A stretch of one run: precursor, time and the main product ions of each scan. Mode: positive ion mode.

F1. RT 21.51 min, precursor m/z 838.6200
184.031   100.0
185.018   15.2
185.974   5.1
777.719   2.5
778.651   9.2
779.639   10.6

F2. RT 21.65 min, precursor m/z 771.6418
184.039   100.0
185.044   2.3
711.602   11.1
712.611   3.5
753.705   11.1

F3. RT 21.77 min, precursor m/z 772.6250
184.121   100.0
185.072   10.5
198.083   28.3
199.081   2.8

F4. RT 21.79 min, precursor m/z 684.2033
149.045   29.1
221.085   45.4
225.043   28.8
281.052   19.6
285.010   18.0
341.018   100.0
355.071   66.8
359.029   78.7
400.985   17.1
429.089   40.7

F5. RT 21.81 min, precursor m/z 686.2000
149.045   60.5
221.085   72.8
341.018   98.2
343.016   100.0
355.071   64.6
357.069   70.8
359.029   73.6
360.029   49.4
361.027   87.9
431.088   56.2

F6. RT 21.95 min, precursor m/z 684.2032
149.045   31.0
221.085   45.7
225.043   30.3
239.095   14.3
281.051   17.5
285.010   17.7
341.018   100.0
355.070   69.9
359.029   73.8
429.089   39.0

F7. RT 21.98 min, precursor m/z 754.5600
361.297   13.8
362.326   23.2
363.294   13.7
392.342   70.0
393.324   100.0
394.301   52.2
613.574   2.4
735.699   8.7
736.638   35.1

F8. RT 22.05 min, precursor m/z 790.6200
184.098   100.0
185.060   18.2
186.091   3.0
747.534   8.8
790.612   12.9

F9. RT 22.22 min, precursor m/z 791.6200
125.000   4.2
184.074   100.0
185.077   29.0
186.078   18.6

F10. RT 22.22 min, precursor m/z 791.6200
184.062   100.0
185.035   28.2
186.025   13.9
761.999   2.1

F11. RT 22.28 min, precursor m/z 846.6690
184.117   2.8
663.676   2.4
786.686   2.3
787.643   37.5
788.662   100.0
816.517   6.0
817.237   2.1
829.030   3.8

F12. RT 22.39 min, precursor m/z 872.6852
184.058   9.8
812.682   10.5
813.657   64.1
814.692   100.0
833.760   12.1
834.689   8.2
842.406   25.1
843.241   8.7
854.686   14.8
855.672   21.5

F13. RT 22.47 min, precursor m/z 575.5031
163.154   1.5
239.206   3.3
245.220   3.8
263.234   7.4
301.328   1.3
313.276   11.8
319.244   15.4
339.329   1.6
501.493   2.5
575.500   100.0

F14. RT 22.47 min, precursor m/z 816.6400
184.089   100.0
185.063   29.0
186.048   10.2
773.587   10.5

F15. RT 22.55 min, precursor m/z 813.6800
184.061   100.0
185.059   19.8
186.070   7.7
753.491   6.4
754.665   3.0
794.760   8.4
795.745   22.7
813.678   4.1

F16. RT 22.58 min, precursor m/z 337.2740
95.107   4.2
109.091   4.1
121.106   3.4
135.126   3.6
149.120   3.4
161.152   3.7
245.253   16.5
263.263   19.5
319.288   9.5
337.272   100.0

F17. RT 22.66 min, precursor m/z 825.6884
184.040   100.0
185.016   4.5
765.622   9.0
766.589   21.3
795.435   6.1
796.342   6.6
807.685   15.2

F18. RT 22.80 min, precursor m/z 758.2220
149.045   66.3
184.074   40.4
221.085   49.0
225.043   31.2
281.052   100.0
299.062   71.8
341.019   71.1
355.071   44.4
359.029   54.0
415.037   53.8

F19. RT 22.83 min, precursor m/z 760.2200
149.045   76.6
184.074   100.0
221.085   44.7
281.052   75.9
283.049   33.9
299.062   58.4
341.019   37.1
343.016   37.4
359.029   36.6
417.036   33.7

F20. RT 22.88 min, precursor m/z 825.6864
183.999   100.0
765.631   7.0
766.623   24.5
796.395   6.6
807.695   21.2
825.680   9.7

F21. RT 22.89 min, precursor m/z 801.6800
184.071   100.0
185.050   16.7
186.034   3.1
782.782   18.3
783.807   8.8

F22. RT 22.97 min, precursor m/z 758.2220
149.045   20.5
184.074   100.0
221.085   14.6
225.044   8.6
281.051   29.9
299.062   21.3
341.019   20.0
355.071   12.1
359.029   14.8
415.037   16.2

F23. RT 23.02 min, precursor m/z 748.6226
184.054   100.0
198.054   5.6
283.322   3.8
624.648   5.9
730.751   5.0
731.569   4.2
748.616   92.2

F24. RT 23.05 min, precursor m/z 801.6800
184.052   100.0
185.058   17.3
186.108   3.6
782.798   6.0
783.741   11.1
801.691   6.2

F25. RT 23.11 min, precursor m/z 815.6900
184.065   100.0
185.027   26.1
186.053   10.5
691.661   5.3
796.923   4.6
797.797   29.6

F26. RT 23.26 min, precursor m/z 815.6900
184.063   100.0
185.037   25.2
186.038   9.4
797.694   28.1

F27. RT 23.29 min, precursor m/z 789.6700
184.079   100.0
185.068   19.9
186.059   3.5
770.804   15.7
771.804   9.8

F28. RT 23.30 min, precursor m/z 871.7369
633.532   8.4
686.716   5.5
688.565   100.0
689.737   16.7
787.915   5.3
812.585   71.4
813.642   74.2
835.902   7.2
853.685   20.6
854.598   8.6

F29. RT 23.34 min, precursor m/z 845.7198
184.074   23.9
530.041   28.0
531.009   49.7
630.689   26.3
631.680   19.9
815.960   22.3
816.817   32.8
827.711   40.9
836.463   100.0
837.176   56.0

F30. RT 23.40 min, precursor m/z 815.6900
184.084   100.0
185.072   25.4
186.089   9.6
797.829   28.7

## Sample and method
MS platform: LTQ Velos ETD
Run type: pooled QC
Method: LC-MS/MS lipidomics positive mode
Dataset: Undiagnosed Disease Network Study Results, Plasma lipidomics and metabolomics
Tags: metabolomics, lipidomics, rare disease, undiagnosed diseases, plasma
